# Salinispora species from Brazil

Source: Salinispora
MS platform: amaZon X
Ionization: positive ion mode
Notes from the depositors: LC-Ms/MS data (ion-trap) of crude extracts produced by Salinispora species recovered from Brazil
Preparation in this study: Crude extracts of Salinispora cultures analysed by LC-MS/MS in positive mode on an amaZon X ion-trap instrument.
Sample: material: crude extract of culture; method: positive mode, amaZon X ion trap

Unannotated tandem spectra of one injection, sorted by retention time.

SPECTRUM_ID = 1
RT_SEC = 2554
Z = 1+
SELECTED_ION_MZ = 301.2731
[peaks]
245.0542 (1000)

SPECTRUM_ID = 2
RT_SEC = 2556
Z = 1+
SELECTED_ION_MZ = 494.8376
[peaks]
270.3002 (1000) 298.3108 (307) 242.2331 (178)
271.3254 (163) 299.3604 (73) 268.2587 (70)

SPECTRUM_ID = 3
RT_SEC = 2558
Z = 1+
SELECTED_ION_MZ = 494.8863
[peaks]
270.3119 (1000) 298.3410 (301) 242.2505 (215)
271.3071 (145) 299.3706 (65) 243.2533 (37)

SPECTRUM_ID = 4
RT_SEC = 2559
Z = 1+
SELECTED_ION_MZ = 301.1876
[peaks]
245.0001 (1000)

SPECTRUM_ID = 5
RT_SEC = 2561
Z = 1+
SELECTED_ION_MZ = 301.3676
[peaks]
245.2112 (1000) 284.0513 (294)

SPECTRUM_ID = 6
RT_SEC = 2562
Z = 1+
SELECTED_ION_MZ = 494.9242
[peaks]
270.2886 (1000) 298.3339 (302) 242.2357 (201)
271.3265 (113) 299.2633 (66)

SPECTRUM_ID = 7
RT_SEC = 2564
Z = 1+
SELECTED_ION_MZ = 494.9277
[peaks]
270.2900 (1000) 298.3302 (314) 242.2307 (184)
299.3411 (55) 243.2691 (54)

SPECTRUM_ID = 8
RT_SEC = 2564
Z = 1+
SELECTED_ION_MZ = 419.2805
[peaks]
293.0866 (1000) 349.1546 (965) 350.0858 (264)
277.0715 (164) 349.3776 (144) 358.4001 (135)
281.9605 (134) 246.2734 (105) 281.0547 (97)
321.2415 (94) 217.0860 (89) 377.1167 (86)
221.0221 (68) 266.0234 (67)

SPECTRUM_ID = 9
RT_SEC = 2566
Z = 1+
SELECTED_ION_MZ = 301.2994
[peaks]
245.1168 (1000)

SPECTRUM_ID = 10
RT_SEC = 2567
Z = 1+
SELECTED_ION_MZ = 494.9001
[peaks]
270.3210 (1000) 298.3075 (270) 242.2626 (172)
243.2453 (46) 299.3034 (42)

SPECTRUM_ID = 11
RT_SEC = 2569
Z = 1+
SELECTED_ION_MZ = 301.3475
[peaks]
242.1483 (1000) 245.0708 (927)

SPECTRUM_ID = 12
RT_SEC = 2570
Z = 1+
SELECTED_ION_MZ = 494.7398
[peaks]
270.3120 (1000) 298.3105 (231) 242.2637 (202)
395.2340 (173) 271.3185 (166) 486.2950 (98)
268.2692 (41) 299.3264 (36) 485.2990 (31)

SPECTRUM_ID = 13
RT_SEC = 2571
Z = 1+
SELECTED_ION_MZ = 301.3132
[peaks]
244.9708 (1000) 264.1801 (432) 245.9598 (374)
283.0799 (55)

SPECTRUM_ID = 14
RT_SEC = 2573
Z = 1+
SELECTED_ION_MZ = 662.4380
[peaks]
644.2279 (1000) 506.1632 (769) 604.2096 (464)
478.1662 (364) 586.2156 (243) 645.2650 (188)
546.1308 (168) 564.1625 (124) 465.1308 (117)
416.1479 (111) 620.2560 (97) 507.1395 (89)
616.2401 (85) 430.1268 (85)

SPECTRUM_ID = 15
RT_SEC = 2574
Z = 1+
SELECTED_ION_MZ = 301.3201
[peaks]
244.9915 (1000)

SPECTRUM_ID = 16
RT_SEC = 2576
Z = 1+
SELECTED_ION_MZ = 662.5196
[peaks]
644.2542 (1000) 506.1378 (664) 604.1965 (366)
478.1104 (359) 586.1882 (335) 546.1620 (199)
645.2759 (115) 507.1396 (94) 574.1450 (94)
616.2555 (93) 564.1927 (89) 547.1516 (82)
465.1316 (74) 417.1525 (72)

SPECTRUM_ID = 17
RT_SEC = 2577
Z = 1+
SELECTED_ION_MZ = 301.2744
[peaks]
245.0734 (1000)

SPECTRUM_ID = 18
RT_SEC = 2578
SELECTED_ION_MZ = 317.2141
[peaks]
301.1342 (1000) 202.9602 (565) 287.1170 (461)
261.1174 (392) 288.0859 (389)

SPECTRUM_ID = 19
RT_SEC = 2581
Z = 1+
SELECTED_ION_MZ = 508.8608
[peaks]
298.3501 (1000) 284.3035 (823) 270.3188 (646)
256.2901 (615) 299.3270 (163) 271.3140 (158)
285.3381 (151) 257.3008 (92) 475.2827 (41)
282.2775 (40) 296.3228 (32) 254.2545 (30)
210.1179 (30)

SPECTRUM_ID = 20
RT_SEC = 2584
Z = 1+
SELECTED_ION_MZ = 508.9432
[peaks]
298.3348 (1000) 270.3131 (729) 256.2756 (718)
284.3077 (707) 299.3441 (206) 285.3173 (141)
257.2900 (112)

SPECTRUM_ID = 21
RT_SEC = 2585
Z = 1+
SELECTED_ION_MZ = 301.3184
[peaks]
244.9955 (1000) 246.1476 (130)

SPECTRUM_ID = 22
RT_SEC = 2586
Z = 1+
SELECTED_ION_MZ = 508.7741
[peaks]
284.3259 (1000) 256.2789 (793) 270.2985 (786)
298.3476 (747) 271.3196 (168) 299.3684 (161)
285.3267 (122) 257.2679 (50) 282.2758 (43)

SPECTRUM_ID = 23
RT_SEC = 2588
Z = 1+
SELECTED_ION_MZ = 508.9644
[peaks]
284.2992 (1000) 270.2802 (911) 298.3389 (853)
256.2742 (488) 299.3341 (161) 285.3294 (145)
271.2705 (141) 257.2991 (129) 475.2208 (39)
255.0609 (35)

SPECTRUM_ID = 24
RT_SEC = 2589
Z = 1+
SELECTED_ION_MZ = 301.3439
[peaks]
244.9920 (1000)

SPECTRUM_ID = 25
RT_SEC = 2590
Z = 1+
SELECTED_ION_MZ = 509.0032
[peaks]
284.3026 (1000) 298.3484 (832) 270.2766 (746)
256.2686 (669) 299.3185 (226) 285.3087 (172)
271.3185 (161) 257.2643 (110) 282.3337 (44)
254.2149 (35)

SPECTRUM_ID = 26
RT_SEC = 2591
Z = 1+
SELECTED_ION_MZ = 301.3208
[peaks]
245.0025 (1000)

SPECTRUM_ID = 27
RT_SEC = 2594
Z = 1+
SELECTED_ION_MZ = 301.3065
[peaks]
244.9607 (1000) 269.3361 (415)

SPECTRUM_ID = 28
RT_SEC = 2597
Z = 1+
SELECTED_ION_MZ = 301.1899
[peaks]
245.1171 (1000)

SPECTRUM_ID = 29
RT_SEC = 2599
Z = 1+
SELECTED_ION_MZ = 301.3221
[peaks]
244.9932 (1000)

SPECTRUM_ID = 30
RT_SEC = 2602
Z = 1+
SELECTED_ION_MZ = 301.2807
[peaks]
245.0373 (1000) 246.0550 (481)
